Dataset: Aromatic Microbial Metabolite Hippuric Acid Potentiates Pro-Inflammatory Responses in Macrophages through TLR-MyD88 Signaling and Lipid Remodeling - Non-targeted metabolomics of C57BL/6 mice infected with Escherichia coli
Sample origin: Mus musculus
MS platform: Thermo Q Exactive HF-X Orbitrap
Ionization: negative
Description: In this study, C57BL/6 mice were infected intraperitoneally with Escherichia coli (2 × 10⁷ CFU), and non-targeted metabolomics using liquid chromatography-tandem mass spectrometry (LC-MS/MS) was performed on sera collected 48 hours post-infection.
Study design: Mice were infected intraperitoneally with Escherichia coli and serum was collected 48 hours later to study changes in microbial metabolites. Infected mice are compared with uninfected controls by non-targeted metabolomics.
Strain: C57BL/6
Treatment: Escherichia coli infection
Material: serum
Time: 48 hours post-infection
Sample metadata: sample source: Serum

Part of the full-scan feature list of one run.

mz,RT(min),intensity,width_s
554.1586,8.78,2.0e5,11
202.0722,8.80,3.9e6,7
547.1694,8.80,3.8e6,11
546.1732,8.80,9.5e5,11
232.0828,8.80,5.1e5,9
123.9960,8.80,5.0e5,6
91.7774,8.80,3.9e5,12
382.1041,8.80,3.7e5,13
91.7784,8.80,3.1e5,12
242.0519,8.81,1.0e6,37
92.0475,8.81,5.3e5,10
267.0725,8.81,2.6e5,10
205.0526,8.81,2.4e5,20
91.0221,8.83,2.1e6,6
445.0830,8.83,8.0e5,11
261.1318,8.83,6.6e5,8
268.1040,8.83,3.5e5,9
367.1199,8.83,2.8e5,8
654.3414,8.83,2.2e5,7
138.0196,8.85,2.9e6,11
116.9285,8.85,1.7e6,15
87.0452,8.85,1.1e6,94
112.0516,8.85,1.0e6,11
309.1095,8.85,9.3e5,9
341.1502,8.85,6.6e5,12
278.9814,8.85,5.9e5,20
392.2015,8.85,4.8e5,8
169.0983,8.85,4.0e5,16
463.0938,8.85,4.0e5,10
131.0591,8.85,3.2e5,9
152.0441,8.85,2.8e5,11
130.0654,8.85,2.6e5,3
126.0031,8.87,3.3e6,4
283.1138,8.87,2.8e6,10
283.0300,8.87,1.8e6,11
282.0336,8.87,4.1e5,11
93.0346,8.89,3.6e6,9
361.0076,8.89,3.2e6,9
254.9818,8.89,2.7e6,4
145.0618,8.89,1.3e6,3
360.0113,8.89,7.1e5,10
436.1653,8.89,2.9e5,7
212.0654,8.89,2.7e5,13
288.0761,8.91,2.2e6,7
108.0125,8.91,2.2e6,8
115.0764,8.91,1.4e6,169
101.0608,8.91,1.2e6,6
438.9848,8.91,4.0e5,8
143.0714,8.91,2.6e5,11
91.0221,8.93,2.3e6,11
187.0613,8.93,8.6e5,8
261.0640,8.93,5.1e5,4
281.9779,8.93,5.0e5,6
362.0069,8.93,2.8e5,9
371.0833,8.93,2.1e5,18
138.0197,8.94,2.8e6,9
194.9059,8.94,2.1e6,9
116.9285,8.94,2.0e6,6
209.0304,8.94,2.0e6,18
111.0087,8.94,8.9e5,27
172.9579,8.94,8.5e5,9
195.9059,8.94,2.9e5,9
162.0489,8.96,1.8e6,6
121.0295,8.96,1.4e6,227
99.0451,8.96,9.6e5,6
272.8835,8.96,3.5e5,8
390.9817,8.96,2.7e5,9
325.1255,8.98,1.7e6,9
276.0636,8.98,4.6e5,6
354.9049,8.98,3.6e5,10
355.1557,8.98,2.9e5,6
84.0091,9.00,3.1e6,45
286.0604,9.00,2.6e6,10
473.5422,9.00,2.1e6,9
166.0179,9.00,6.2e5,10
292.0588,9.00,2.8e5,8
110.9852,9.00,2.5e5,11
218.0671,9.00,2.1e5,10
146.0458,9.02,1.8e6,3
99.0452,9.02,1.5e6,6
217.0831,9.02,1.5e6,8
319.0272,9.02,1.2e6,13
124.0403,9.02,6.0e5,75
721.8090,9.02,3.5e5,10
157.0507,9.02,3.4e5,12
265.0194,9.02,3.0e5,11
145.0568,9.04,9.9e5,6
145.0476,9.04,6.1e5,11
145.0672,9.04,3.6e5,11
145.0730,9.04,2.1e5,11
324.0939,9.06,3.8e6,9
174.9567,9.06,2.4e6,16
306.0768,9.06,5.3e5,17
115.9207,9.06,4.9e5,15
481.1646,9.06,3.8e5,8
214.0487,9.06,3.4e5,8
143.9158,9.06,3.2e5,10
147.0426,9.08,1.6e6,3
356.1500,9.08,9.1e5,11
125.0356,9.08,5.8e5,10
459.1703,9.08,3.6e5,10
327.0131,9.08,3.3e5,11
492.1453,9.08,2.7e5,8
200.9974,9.08,2.5e5,11
182.9867,9.08,2.4e5,11
152.0596,9.09,3.4e6,4
84.0091,9.09,3.0e6,19
89.0245,9.09,1.9e6,8
151.0625,9.09,1.6e6,3
167.0438,9.09,1.2e6,15
101.0720,9.09,1.1e6,9
80.9747,9.09,9.0e5,16
493.1205,9.09,8.9e5,9
227.0440,9.09,3.4e5,10
347.0508,9.09,3.3e5,9
329.0873,9.09,3.3e5,10
145.5720,9.09,3.1e5,8
244.9872,9.09,2.6e5,11
98.0247,9.09,2.4e5,20
109.0407,9.09,2.3e5,9
275.0887,9.09,2.0e5,10
107.0250,9.11,5.2e5,9
660.2941,9.11,5.1e5,10
144.5545,9.11,3.2e5,8
138.0197,9.13,2.9e6,6
91.0221,9.13,2.2e6,18
145.0662,9.13,1.1e6,9
145.0553,9.13,3.2e5,8
439.8595,9.13,2.9e5,8
87.0088,9.15,2.6e6,6
314.0973,9.15,1.9e6,8
175.0248,9.15,9.1e5,17
263.0093,9.15,5.7e5,9
129.0323,9.15,4.4e5,4
336.0792,9.15,4.1e5,8
145.0777,9.15,2.6e5,6
423.0014,9.15,2.5e5,12
144.0669,9.15,2.4e5,10
345.0237,9.15,2.3e5,16
231.0624,9.15,2.1e5,10
315.0945,9.15,2.1e5,7
348.0349,9.17,5.8e5,8
103.0531,9.17,4.5e5,10
167.0211,9.17,3.3e5,15
134.0491,9.17,3.3e5,9
660.7958,9.17,2.9e5,12
106.0694,9.17,2.8e5,8
350.0302,9.17,2.7e5,7
252.0186,9.17,2.1e5,11
93.0346,9.19,3.4e6,12
87.0088,9.19,3.3e6,22
315.0813,9.19,1.1e6,8
107.0665,9.19,4.1e5,10
357.1339,9.19,3.1e5,9
314.0848,9.19,2.1e5,8
89.0244,9.21,1.7e6,14
240.0008,9.21,5.3e5,10
245.9712,9.21,3.5e5,8
337.0632,9.21,3.1e5,8
155.0350,9.21,2.9e5,9
250.0197,9.21,2.6e5,9
316.0781,9.21,2.4e5,7
327.9971,9.21,2.1e5,9
101.0608,9.23,1.3e6,20
243.0623,9.23,1.3e6,8
168.0278,9.23,6.4e5,9
159.0298,9.23,4.9e5,3
132.0495,9.23,4.5e5,10
261.0729,9.23,3.1e5,8
174.0408,9.24,8.6e5,3
247.0936,9.24,6.9e5,10
113.0356,9.24,6.8e5,10
336.8986,9.24,6.0e5,31
320.0112,9.24,6.0e5,7
103.9989,9.24,5.6e5,135
299.0975,9.24,3.5e5,7
300.0815,9.24,3.4e5,7
390.9817,9.24,3.3e5,9
372.9710,9.24,3.1e5,26
204.0514,9.24,2.1e5,9
160.0615,9.26,1.9e6,3
114.0196,9.26,4.2e5,12
597.6016,9.26,3.5e5,10
194.9059,9.28,4.1e6,9
896.9070,9.28,1.1e6,11
272.8834,9.28,9.5e5,11
195.9058,9.28,5.6e5,10
305.0116,9.28,4.2e5,7
396.8652,9.28,2.2e5,15
350.8607,9.28,2.0e5,10
116.9285,9.30,1.8e6,10
158.9521,9.30,1.6e6,5
76.9701,9.30,1.1e6,27
260.0235,9.30,6.1e5,11
142.0509,9.30,6.0e5,5
170.9970,9.30,5.2e5,27
153.0281,9.30,3.6e5,7
193.0353,9.30,2.8e5,12
232.9248,9.30,2.2e5,14
93.0346,9.32,3.4e6,7
143.1077,9.32,1.7e6,7
296.8962,9.32,4.9e5,9
314.9070,9.32,3.8e5,9
332.9175,9.32,3.4e5,10
182.0588,9.32,3.0e5,14
205.0718,9.32,2.2e5,11
254.9401,9.32,2.0e5,9
138.0196,9.34,3.0e6,11
236.9295,9.34,2.1e6,9
198.9544,9.34,3.6e5,52
334.0270,9.34,2.5e5,10
214.0487,9.36,3.9e6,6
85.0295,9.36,3.7e6,12
80.9747,9.36,3.5e6,9
104.0353,9.36,1.1e6,3
78.9591,9.36,9.5e5,12
242.0437,9.36,4.9e5,8
180.9000,9.36,4.5e5,10
340.9031,9.36,2.0e5,8
131.0349,9.38,3.4e6,3
157.1234,9.38,1.6e6,76
182.0436,9.38,1.1e6,8
142.0509,9.38,1.1e6,7
116.0717,9.38,8.2e5,9
266.0342,9.38,3.6e5,9
174.0364,9.38,2.8e5,6
241.0121,9.38,2.6e5,7
343.1125,9.38,2.5e5,7
159.0459,9.38,2.5e5,4
93.0346,9.39,3.3e6,9
219.1755,9.39,3.2e6,19
161.0646,9.39,1.4e6,6
130.0509,9.39,1.0e6,9
296.0381,9.39,8.2e5,9
167.0210,9.39,7.5e5,4
244.0593,9.39,3.2e5,16
160.0573,9.39,2.1e5,6
181.0119,9.41,3.2e5,10
258.9552,9.41,3.1e5,9
87.0451,9.43,2.2e6,9
342.9967,9.43,9.8e5,10
283.1049,9.43,9.1e5,8
133.0272,9.43,8.5e5,4
225.0995,9.43,5.0e5,9
117.0557,9.43,4.0e5,10
342.0003,9.43,3.2e5,8
274.0742,9.43,2.5e5,8
420.9742,9.43,2.2e5,9
166.0292,9.43,2.2e5,12
136.0436,9.45,1.8e6,4
74.0247,9.45,1.6e6,7
137.0406,9.45,1.6e6,4
300.0491,9.45,1.3e6,9
829.8465,9.45,9.9e5,10
143.0349,9.45,9.4e5,12
87.0088,9.45,7.8e5,26
327.3384,9.45,6.8e5,10
265.0194,9.45,6.0e5,9
159.0339,9.45,5.2e5,10
847.3166,9.45,4.6e5,9
285.9865,9.45,3.1e5,8
97.0295,9.45,2.6e5,10
409.6755,9.47,7.9e5,11
108.0424,9.47,7.6e5,9
159.0347,9.47,3.6e5,3
404.4201,9.47,2.5e5,8
159.0358,9.47,2.1e5,10
76.9700,9.49,8.9e5,15
254.0341,9.49,5.2e5,8
89.0244,9.51,1.6e6,16
101.0608,9.51,1.2e6,15
90.9858,9.51,1.2e6,10
174.0883,9.51,9.7e5,3
91.0415,9.51,9.4e5,10
382.1008,9.51,9.1e5,8
90.9867,9.51,8.1e5,10
91.0424,9.51,6.5e5,10
846.8153,9.51,4.7e5,11
167.0210,9.51,4.4e5,16
91.0972,9.51,4.4e5,9
204.7155,9.51,3.5e5,11
91.0981,9.51,3.0e5,9
809.8452,9.51,2.9e5,6
848.3155,9.51,2.8e5,8
204.7186,9.51,2.7e5,10
204.8408,9.51,2.6e5,9
137.0406,9.53,2.9e6,6
133.0272,9.53,2.2e6,12
124.0073,9.53,2.0e6,9
326.9373,9.53,1.5e6,11
78.9590,9.53,1.3e6,4
327.1379,9.53,1.0e6,11
111.5081,9.53,2.5e5,9
136.0436,9.54,3.5e6,7
205.9605,9.54,9.3e5,11
383.6614,9.54,5.5e5,11
156.0303,9.54,3.8e5,7
207.9560,9.54,3.6e5,10
904.8631,9.54,3.5e5,9
116.0465,9.54,2.5e5,8
192.9883,9.54,2.2e5,11
93.0346,9.56,3.2e6,8
304.0441,9.56,5.9e5,9
333.0595,9.56,4.6e5,8
270.9319,9.56,4.5e5,10
115.0037,9.56,2.8e5,21
274.9804,9.56,2.1e5,8
402.9873,9.56,2.1e5,7
768.3317,9.58,1.8e6,11
248.9838,9.58,1.7e6,10
143.1077,9.58,1.7e6,11
343.0202,9.58,1.3e6,7
99.0087,9.58,8.0e5,3
511.8844,9.58,7.0e5,11
194.0129,9.58,5.6e5,9
99.0451,9.58,4.4e5,16
334.9472,9.58,3.2e5,10
383.9123,9.58,2.8e5,12
344.9718,9.58,2.4e5,11
365.0022,9.58,2.2e5,6
138.0196,9.60,2.8e6,12
101.0608,9.60,1.3e6,15
212.9627,9.60,6.4e5,10
111.0087,9.60,4.7e5,10
171.0026,9.60,2.1e5,7
173.0091,9.62,4.0e6,8
78.9591,9.62,1.5e6,6
326.9612,9.62,1.1e6,11
346.1023,9.62,4.0e5,8
446.1185,9.62,3.6e5,7
159.0299,9.64,1.4e6,6
203.0674,9.64,1.1e6,8
117.0161,9.64,5.0e5,6
170.9971,9.64,4.9e5,4
323.0287,9.64,3.3e5,9
185.0568,9.64,3.2e5,8
401.0258,9.64,3.1e5,7
296.0865,9.64,3.1e5,9
196.0704,9.64,3.0e5,11
899.8829,9.64,2.7e5,7
404.9387,9.64,2.2e5,11
211.0014,9.66,4.5e5,8
117.0094,9.66,3.8e5,6
175.0248,9.66,3.4e5,9
117.0275,9.66,3.4e5,10
117.0134,9.66,2.5e5,6
384.9670,9.66,2.5e5,7
99.0088,9.68,3.0e6,7
306.9894,9.68,5.8e5,7
270.9683,9.68,3.2e5,8
410.9632,9.68,2.6e5,8
139.0013,9.68,2.4e5,8
332.9859,9.68,2.3e5,7
459.0318,9.68,2.1e5,4
148.0332,9.69,1.9e6,4
168.9908,9.71,4.1e6,6
91.0221,9.71,2.1e6,25
78.9591,9.71,1.7e6,10
85.0295,9.71,1.1e6,5
324.9455,9.71,9.7e5,9
402.9230,9.71,3.0e5,9
342.9561,9.71,2.7e5,9
228.9576,9.71,2.5e5,8
116.9287,9.73,1.6e6,9
253.0501,9.73,1.5e6,9
246.9682,9.73,1.5e6,9
300.0491,9.73,5.7e5,11
170.9969,9.73,5.5e5,6
156.9461,9.73,5.2e5,63
268.9162,9.73,3.8e5,8
258.0385,9.73,3.2e5,9
174.9469,9.73,3.2e5,10
117.0085,9.73,3.1e5,7
420.9336,9.73,2.5e5,8
131.0349,9.73,2.4e5,23
117.0289,9.73,2.3e5,5
89.0244,9.75,1.5e6,14
327.9848,9.75,1.1e6,11
317.0280,9.75,9.9e5,7
406.9586,9.75,9.3e5,10
147.0327,9.75,5.3e5,9
117.0224,9.75,5.2e5,10
338.9888,9.75,3.9e5,8
405.9621,9.75,2.4e5,9
84.0091,9.77,3.6e6,24
93.0346,9.77,3.4e6,29
172.9579,9.77,1.3e6,11
149.0340,9.77,1.1e6,9
76.9701,9.77,9.3e5,16
303.0530,9.77,7.5e5,7
147.0333,9.77,7.3e5,9
329.9801,9.77,3.7e5,11
261.0075,9.77,3.6e5,10
606.0756,9.77,3.1e5,9
147.0151,9.77,2.6e5,8
265.1480,9.77,2.2e5,17
174.9567,9.79,2.7e6,45
251.0037,9.79,2.5e6,11
103.0401,9.79,1.4e6,9
250.0074,9.79,6.8e5,9
